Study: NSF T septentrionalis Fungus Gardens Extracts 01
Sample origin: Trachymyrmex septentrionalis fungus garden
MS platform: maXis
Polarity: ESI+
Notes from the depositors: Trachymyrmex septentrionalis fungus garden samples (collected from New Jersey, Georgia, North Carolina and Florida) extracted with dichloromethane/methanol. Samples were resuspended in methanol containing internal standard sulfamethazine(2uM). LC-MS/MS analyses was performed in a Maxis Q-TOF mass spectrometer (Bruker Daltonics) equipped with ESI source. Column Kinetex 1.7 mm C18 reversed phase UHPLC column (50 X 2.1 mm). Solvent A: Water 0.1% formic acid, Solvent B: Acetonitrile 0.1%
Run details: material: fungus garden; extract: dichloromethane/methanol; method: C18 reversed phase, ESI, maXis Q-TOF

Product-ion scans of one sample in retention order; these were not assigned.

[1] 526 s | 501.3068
(251.249,100), (385.229,88), (231.100,67), (344.950,67), (250.918,63), (374.879,58), (467.699,42), (323.218,29)

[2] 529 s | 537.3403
(537.345,100), (477.322,49), (213.077,46), (195.064,46), (425.219,31), (535.330,29), (421.259,23), (423.199,23), (293.172,22), (366.202,20), (299.074,19), (229.080,17), (269.140,17), (207.097,17), (481.068,17), (478.320,16), (252.117,16), (403.918,16), (282.274,15), (451.211,14), (177.082,13), (228.097,13), (479.318,13), (237.115,13), (486.148,12), (478.349,12), (254.242,12), (241.142,11), (211.060,11), (324.936,11), (225.047,11), (365.198,11), (345.202,11), (248.127,10), (198.859,10), (496.191,10)

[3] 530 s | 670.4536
(670.456,100), (621.414,11), (447.297,10), (389.250,9), (575.517,9), (487.322,9), (351.311,8), (378.728,8), (668.585,8), (487.365,7), (255.168,7), (667.439,6), (505.336,6), (506.338,6), (258.818,6), (637.342,6), (337.306,6), (369.297,6), (187.084,6), (524.351,6), (523.055,6), (562.387,6), (234.178,5), (280.262,5), (197.117,5), (220.984,5), (414.062,5), (376.879,5), (534.274,5), (335.151,5), (258.150,5), (550.477,5), (625.391,5), (668.505,5), (388.700,5), (667.637,5)

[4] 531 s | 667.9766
(563.371,100), (369.308,96), (523.473,87), (447.296,85), (665.431,82), (505.320,76), (389.243,69), (352.279,62), (506.333,52), (665.573,48), (666.426,46), (621.421,46), (293.166,40), (331.210,39), (200.112,39), (402.237,39), (426.275,39), (433.348,37), (449.299,37), (363.264,36), (583.130,36), (411.092,34), (622.439,34), (666.383,33), (370.024,33), (603.424,32), (507.219,31), (427.310,30), (217.140,30), (511.763,30), (354.171,29), (503.357,29), (563.422,29), (199.114,28), (356.081,28), (507.805,27)

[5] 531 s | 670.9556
(670.959,100), (505.335,13), (603.412,9), (389.256,7), (281.048,6), (621.419,6), (496.261,6), (533.019,6), (274.827,5), (385.147,5), (445.271,5), (249.112,5), (371.242,5), (314.127,5), (331.145,5), (332.209,5), (447.287,5), (506.336,4), (563.367,4), (667.432,4), (661.463,4), (333.220,4), (366.141,4), (279.054,4), (217.098,4), (448.288,4), (565.379,4), (231.105,3), (291.214,3), (481.290,3), (564.380,3), (575.502,3), (605.356,3), (430.237,3), (495.264,3), (668.554,3)

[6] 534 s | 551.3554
(551.359,100), (439.225,17), (185.076,15), (437.332,9), (205.087,8), (267.082,8), (167.066,7), (549.343,7), (440.230,7), (208.180,6), (250.151,6), (364.289,6), (492.349,6), (279.203,6), (280.164,6), (328.113,5), (456.105,5), (270.963,5), (357.256,5), (361.937,5), (363.000,5), (185.112,5), (198.870,5), (334.240,5), (350.216,5), (491.340,5), (308.295,5), (507.865,5), (186.083,5), (483.963,5), (288.006,5), (294.137,5), (327.106,5), (335.144,4), (350.192,4), (545.949,4)

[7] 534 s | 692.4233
(692.423,100), (551.349,8), (549.493,7), (337.190,4), (536.462,4), (311.261,4), (299.257,3), (575.487,3), (523.480,3), (203.141,3), (332.104,3), (397.328,3), (353.268,3), (690.478,3), (629.342,3), (179.128,3), (377.311,3), (633.080,3), (279.122,3), (447.295,3), (502.951,3), (504.701,3), (537.495,3), (549.266,3), (428.177,2), (280.273,2), (659.451,2), (361.211,2), (521.478,2), (631.294,2), (387.230,2), (270.859,2), (413.344,2), (444.279,2), (672.526,2), (395.318,2)

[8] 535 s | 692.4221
(692.422,100), (299.258,9), (523.474,5), (689.384,5), (549.487,5), (537.492,5), (280.144,4), (551.499,4), (535.478,4), (181.086,4), (544.605,4), (498.330,4), (288.162,3), (306.174,3), (338.074,3), (187.110,3), (518.345,3), (412.358,3), (622.415,3), (690.440,3), (550.511,3), (289.938,3), (448.188,3), (635.365,3), (313.272,3), (337.188,3), (209.075,3), (669.295,3), (465.257,3), (621.511,3), (539.490,3), (579.976,3), (630.426,3), (261.136,3), (359.248,3), (563.378,3)

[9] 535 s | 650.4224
(590.402,100), (284.148,41), (568.424,40), (650.421,36), (591.405,36), (396.274,24), (201.079,22), (479.279,20), (592.409,19), (207.136,19), (478.275,16), (531.375,14), (303.135,14), (344.173,13), (397.270,12), (647.620,11), (569.418,11), (456.297,10), (508.402,10), (508.377,10), (224.101,10), (530.379,10), (281.176,9), (350.269,9), (205.853,9), (299.044,9), (367.272,9), (593.416,8), (410.302,8), (453.203,8), (414.280,8), (602.235,8), (538.300,7), (310.239,7), (570.428,7), (398.265,7)

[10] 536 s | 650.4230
(590.404,100), (568.419,40), (396.267,23), (591.410,23), (205.088,19), (478.289,19), (284.147,18), (479.297,17), (569.421,16), (337.067,15), (476.427,15), (508.411,14), (335.218,13), (350.261,13), (537.272,13), (650.414,13), (217.084,12), (310.304,11), (418.292,11), (356.251,11), (549.479,11), (268.138,10), (570.441,10), (397.348,10), (466.353,10), (648.458,10), (361.218,10), (305.094,9), (647.528,8), (407.365,8), (322.146,8), (593.268,8), (264.197,7), (285.144,7), (312.213,7), (408.231,7)

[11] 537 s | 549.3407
(549.341,100), (437.213,79), (491.336,49), (183.064,35), (377.189,21), (376.188,20), (439.235,20), (489.322,16), (227.090,15), (181.017,11), (223.097,11), (185.077,11), (438.215,10), (547.385,10), (201.070,9), (440.224,9), (280.161,9), (350.962,9), (247.988,8), (433.940,8), (493.408,8), (250.154,8), (490.326,8), (251.904,8), (259.144,8), (310.301,8), (253.827,8), (450.651,8), (492.330,8), (225.123,7), (202.082,7), (395.209,7), (546.515,7), (184.067,7), (180.097,7), (325.101,7)

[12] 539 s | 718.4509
(718.451,100), (575.505,40), (658.423,39), (577.510,22), (659.426,20), (195.004,18), (523.478,17), (576.498,15), (545.456,14), (297.128,13), (242.148,13), (334.165,13), (577.364,12), (306.170,11), (330.040,11), (184.882,10), (277.092,10), (579.370,10), (716.428,10), (317.168,10), (551.369,9), (441.265,9), (410.145,9), (296.126,9), (316.134,9), (339.151,9), (187.073,9), (487.286,8), (288.157,8), (352.166,8), (444.267,8), (252.857,8), (430.208,8), (552.383,7), (622.403,7), (578.523,7)

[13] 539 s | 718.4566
(718.458,100), (575.503,69), (237.111,22), (219.103,15), (297.136,13), (576.507,13), (577.520,12), (195.005,11), (281.120,11), (546.304,11), (659.446,11), (358.166,11), (399.245,10), (255.125,10), (655.462,10), (658.422,10), (582.329,10), (584.918,9), (453.222,9), (714.982,9), (298.149,9), (549.361,8), (209.080,8), (247.144,8), (372.994,8), (387.203,8), (392.224,8), (443.123,8), (350.098,8), (353.295,8), (577.565,8), (288.162,8), (393.280,7), (556.333,7), (552.393,7), (659.347,7)

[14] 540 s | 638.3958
(211.096,100), (271.116,18), (212.100,16), (465.249,13), (638.393,11), (260.168,10), (577.357,8), (635.416,7), (229.103,7), (636.434,5), (466.243,5), (578.377,5), (576.378,5), (555.399,5), (221.086,4), (601.365,4)

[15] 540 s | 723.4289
(723.431,100), (237.114,56), (297.127,45), (219.103,43), (489.353,27), (719.462,23), (535.465,22), (450.197,22), (664.400,20), (255.123,20), (309.241,20), (204.111,20), (241.193,19), (393.109,19), (597.494,19), (719.563,18), (285.102,18), (180.035,18), (483.027,18), (298.129,17), (666.409,16), (335.166,16), (304.003,16), (720.448,16), (196.127,15), (321.152,14), (669.490,14), (198.859,14), (221.037,14), (389.701,14), (235.215,14), (263.124,14), (385.267,14), (660.419,14), (438.208,13), (293.149,13)

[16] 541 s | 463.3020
(463.304,100), (351.174,85), (355.196,22), (225.046,16), (235.129,15), (239.057,13), (339.010,12), (267.144,11), (253.176,10), (337.040,10), (299.061,9), (227.025,8), (391.753,8)

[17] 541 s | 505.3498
(505.346,100), (393.222,22), (503.332,14), (394.243,12), (245.073,11), (367.346,9), (209.111,9), (308.289,9), (184.879,9), (365.344,9), (408.272,9), (190.014,7), (403.787,7), (503.381,7), (281.097,6), (366.894,6), (458.268,6), (395.227,5), (242.847,5), (239.109,5), (502.474,4)

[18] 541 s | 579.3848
(577.378,100), (579.386,88), (467.260,81), (465.244,64), (462.341,18), (330.009,17), (353.128,17), (505.309,17), (466.244,17), (468.262,16), (393.190,15), (393.991,15), (413.320,14), (208.132,13), (449.249,13), (518.400,13), (231.139,13), (312.108,12), (576.578,12), (374.207,12), (348.186,11), (385.271,10), (447.261,10), (299.249,10), (451.217,9), (463.317,9), (434.287,9), (209.192,8), (409.172,8), (335.117,7), (467.515,7), (355.140,7), (464.268,5), (233.073,5), (405.941,5)

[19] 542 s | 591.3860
(591.382,100), (531.358,32), (247.090,15), (419.239,14), (249.110,13), (221.126,13), (479.268,13), (305.174,8), (267.125,8), (478.237,7), (311.156,6), (231.101,6), (532.363,6), (418.229,6), (420.256,6), (238.131,6), (255.085,5), (481.284,5), (237.180,5), (379.976,5), (362.346,5), (480.267,5), (375.246,5), (589.336,5), (589.452,5), (175.109,4), (589.381,4), (546.464,4), (250.111,4), (529.432,4), (199.065,4), (588.561,4), (321.095,4), (268.946,4), (307.109,4), (427.422,4)

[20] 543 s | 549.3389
(546.374,100), (547.381,98), (549.344,86), (437.214,29), (434.249,29), (377.191,26), (489.323,18), (379.218,15), (490.323,15), (491.343,13), (223.122,13), (183.071,13), (279.072,11), (203.082,10), (378.193,9), (286.150,9), (283.267,9), (493.280,9), (453.946,9), (383.117,9), (429.297,9), (439.229,9), (281.094,8), (486.354,8), (297.208,8), (435.251,8), (223.092,8), (185.081,8), (280.164,8), (193.083,8), (444.314,7), (333.171,7), (534.302,7), (470.185,7), (438.213,7), (209.082,7)

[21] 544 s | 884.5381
(884.538,100), (529.298,9), (416.178,5), (327.093,5), (249.066,5), (472.241,4), (585.367,4), (206.033,4), (249.085,4), (458.768,4), (184.111,3), (529.495,3), (281.080,3), (415.191,3), (581.360,3), (748.423,3), (206.122,3), (260.124,3), (292.079,3), (565.230,3), (527.101,3), (564.242,3), (267.043,3), (640.422,3), (731.440,3), (375.185,3), (563.233,3), (789.488,3), (866.799,3), (317.174,2), (849.617,2), (187.057,2), (191.143,2), (844.028,2), (449.252,2), (220.175,2)

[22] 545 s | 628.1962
(355.069,100), (299.064,45), (359.027,41), (356.072,35), (285.011,35), (223.064,34), (225.045,28), (266.136,21), (357.072,20), (281.052,17), (266.999,15), (300.066,12), (361.028,11), (429.089,10), (360.028,10), (227.021,9), (226.040,9), (463.305,8), (341.021,8), (371.109,7), (268.978,7), (303.023,6), (373.082,6), (287.007,6), (456.307,6), (430.087,5), (293.172,5), (297.080,4), (301.055,4)

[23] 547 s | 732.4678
(732.461,100), (306.170,24), (672.439,16), (260.171,8), (673.448,7), (451.241,6), (366.200,5), (620.346,5), (671.464,5), (467.231,5), (684.263,5), (413.680,5), (334.107,5), (348.181,4), (394.153,4), (261.175,4), (408.216,4), (563.331,4), (611.896,4), (566.903,4), (288.157,4), (289.163,4), (307.185,4), (593.312,4), (324.199,4), (452.680,4), (547.405,4), (216.160,4), (441.450,4), (464.661,3), (561.322,3), (623.048,3), (461.705,3), (674.480,3), (306.238,3), (670.419,3)

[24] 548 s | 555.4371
(236.128,100), (208.130,29), (237.135,16), (181.121,16), (254.136,13), (234.111,11), (386.230,10), (277.141,10), (225.088,9), (209.126,7), (192.137,7), (435.150,7), (285.020,7), (182.127,7), (424.730,6), (238.130,5), (224.128,5), (446.256,5), (335.989,5), (519.456,4), (447.254,4), (336.139,4)

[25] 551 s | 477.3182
(477.322,100), (365.192,77), (317.001,16), (417.324,13), (349.144,12), (234.107,12), (418.295,12), (244.236,12), (278.070,12), (306.176,11), (391.199,11), (458.353,11), (226.180,11), (219.099,10), (220.959,10), (417.287,10), (475.294,9), (421.261,9), (233.093,8), (235.135,8), (360.969,8)

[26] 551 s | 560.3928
(558.375,100), (446.250,80), (560.388,78), (448.264,30), (447.250,27), (334.123,26), (197.079,17), (387.237,11), (336.139,11), (449.281,9), (500.378,9), (234.117,9), (402.043,8), (272.120,8), (199.099,8), (179.073,7), (318.130,7), (237.132,7), (254.138,7), (181.087,6), (208.128,6), (204.075,6), (433.049,6), (386.232,6), (501.355,6), (202.041,6), (205.125,6), (339.099,6), (406.222,6), (477.445,6), (313.094,5), (296.166,5), (227.146,5), (306.176,5), (256.255,5), (498.373,4)

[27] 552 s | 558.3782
(446.252,100), (558.374,84), (197.080,70), (334.126,48), (500.367,34), (447.252,34), (208.131,30), (388.255,30), (500.404,23), (216.106,23), (254.138,21), (234.113,21), (236.126,20), (305.169,19), (448.271,18), (501.368,17), (221.082,15), (274.106,15), (206.110,14), (316.126,12), (498.357,12), (224.096,11), (239.054,11), (319.185,9), (398.944,9), (386.221,9), (235.111,9), (207.064,9), (335.134,8), (261.147,8), (515.096,8), (292.117,8), (290.154,7), (219.120,7), (284.814,7), (276.121,7)

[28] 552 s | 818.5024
(818.502,100), (706.532,17), (698.454,13), (647.419,12), (759.479,12), (758.484,10), (484.354,9), (523.470,9), (290.136,9), (816.653,8), (816.486,8), (214.119,8), (667.366,8), (247.155,8), (564.504,8), (618.465,7), (219.113,7), (599.304,7), (537.484,7), (524.472,7), (708.521,7), (252.751,7), (337.140,6), (560.390,6), (731.396,6), (685.618,6), (648.439,6), (310.176,6), (402.714,6), (646.356,6), (650.444,6), (332.187,6), (452.351,6), (425.201,6), (473.335,6), (752.352,6)

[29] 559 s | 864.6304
(474.355,100), (475.357,30), (413.264,18), (472.340,15), (473.341,5), (414.275,4)

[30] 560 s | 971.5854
(938.593,100), (259.168,84), (971.578,67), (939.597,59), (897.507,44), (968.600,34), (898.523,33), (969.604,31), (940.601,29), (577.504,28), (710.660,25), (916.528,25), (549.497,24), (280.262,23), (443.243,22), (306.291,22), (260.169,21), (563.506,20), (734.434,20), (896.494,20), (915.517,19), (445.219,18), (284.819,18), (320.665,17), (733.427,17), (953.587,17), (968.651,17), (435.302,17), (285.272,16), (591.538,16), (269.144,15), (694.355,15), (783.416,15), (751.516,15), (579.307,15), (618.402,15)

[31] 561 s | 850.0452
(808.002,100), (809.030,13), (847.643,11), (846.639,7), (546.401,4)

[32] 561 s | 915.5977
(259.169,100), (260.168,13), (874.542,9), (261.177,8), (306.039,8), (349.079,7), (601.525,7), (352.920,6), (391.207,6), (226.157,6), (413.269,5), (794.574,5), (222.132,5), (445.283,5), (325.095,5), (593.133,5), (911.715,5), (757.120,5), (355.139,4), (190.043,4), (523.346,4), (912.816,4), (241.881,4), (801.965,4)

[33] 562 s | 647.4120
(647.411,100), (235.135,37), (587.400,30), (281.136,29), (645.447,23), (380.201,18), (337.110,13), (376.214,13), (199.110,12), (263.135,12), (264.141,12), (535.278,12), (284.812,11), (475.300,11), (492.331,11), (306.174,11), (358.153,11), (230.202,10), (240.139,10), (255.139,10), (282.132,10), (321.222,10), (383.028,10), (387.013,10), (526.848,10), (538.331,9), (340.120,9), (587.570,9), (380.244,9), (413.257,9), (564.253,9), (221.084,9), (295.066,9), (300.230,8), (298.201,8), (392.297,8)

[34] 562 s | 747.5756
(747.575,100), (745.492,47), (685.467,32), (663.497,19), (575.499,15), (686.470,15), (745.597,15), (744.462,12), (687.479,12), (635.464,10), (664.500,10), (551.373,10), (379.222,9), (491.354,9), (603.541,9), (249.111,8), (173.083,8), (242.076,8), (633.423,8), (325.267,8), (573.342,7), (325.076,7), (492.361,7), (468.359,7), (482.315,7), (604.544,7), (241.066,7), (295.123,7), (403.157,6), (265.260,6), (291.082,6), (551.505,6), (249.161,6), (431.365,6), (501.251,6), (309.294,6)

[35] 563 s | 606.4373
(276.158,100), (606.439,67), (258.146,57), (336.180,52), (322.164,41), (277.169,26), (235.136,25), (217.123,23), (434.292,23), (382.180,17), (494.309,16), (364.182,16), (190.117,14), (435.288,14), (230.151,10), (189.130,9), (294.164,8), (219.140,7), (496.294,7), (448.305,6), (170.098,6), (231.156,6), (495.304,6), (552.357,6), (383.200,6), (214.116,6), (278.139,5), (604.599,5), (216.145,5), (317.138,5), (435.331,5), (246.110,5), (304.144,5), (552.460,5), (201.127,5), (232.131,5)

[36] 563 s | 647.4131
(647.416,100), (343.200,21), (281.131,20), (306.138,20), (645.485,19), (587.394,17), (538.333,16), (335.116,14), (267.082,13), (480.325,12), (588.414,11), (446.727,11), (475.271,11), (391.284,11), (539.336,11), (645.381,10), (236.137,10), (179.068,10), (265.173,9), (401.167,9), (184.075,9), (194.083,9), (207.067,9), (235.137,9), (644.537,9), (364.158,9), (205.011,8), (239.125,8), (587.442,8), (492.344,8), (408.198,8), (451.283,8), (644.396,8), (321.148,7), (567.509,7), (585.386,7)

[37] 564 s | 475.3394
(347.176,100), (291.117,63), (235.051,46), (403.240,39), (348.179,33), (265.935,16), (264.043,14), (404.179,12), (236.056,11), (261.124,11), (473.401,9), (360.211,9), (429.080,7), (363.217,7), (292.125,6), (217.107,5), (410.242,5), (475.337,5), (252.106,4)

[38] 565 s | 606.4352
(276.158,100), (336.181,51), (434.290,50), (258.148,48), (322.166,48), (217.123,27), (277.161,23), (606.438,21), (323.170,21), (337.183,20), (382.189,17), (364.175,17), (435.294,16), (235.133,14), (177.089,9), (494.308,9), (189.128,8), (495.317,7), (295.205,7), (216.135,7), (234.150,5), (304.157,5), (259.154,5), (366.176,5), (218.130,5), (190.125,5), (207.142,4), (383.180,4)

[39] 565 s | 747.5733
(747.571,100), (745.482,13), (685.481,11), (635.451,9), (745.573,8), (605.558,8), (686.490,7), (636.454,7), (603.524,7), (184.073,6), (389.246,6), (481.287,5), (289.218,5), (197.077,5), (448.292,5), (688.474,5), (375.034,5), (593.289,5), (575.499,5), (397.237,5), (633.436,5), (445.271,5), (691.458,5), (483.699,5), (523.331,5), (209.085,4), (407.308,4), (687.487,4), (355.126,4), (335.211,4), (241.984,4), (235.236,4), (346.163,4), (609.467,4), (577.522,4), (579.310,4)

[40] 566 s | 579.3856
(579.384,100), (467.261,20), (577.370,18), (577.416,9), (466.241,7), (219.066,6), (521.301,5), (216.146,5), (465.246,5), (198.180,4), (468.270,4), (362.224,4), (465.172,4), (523.337,4), (281.150,3), (410.189,3), (172.990,3), (341.163,3), (405.183,3), (393.189,3), (525.334,3), (576.440,3), (225.106,2), (450.273,2), (576.374,2), (408.309,2)
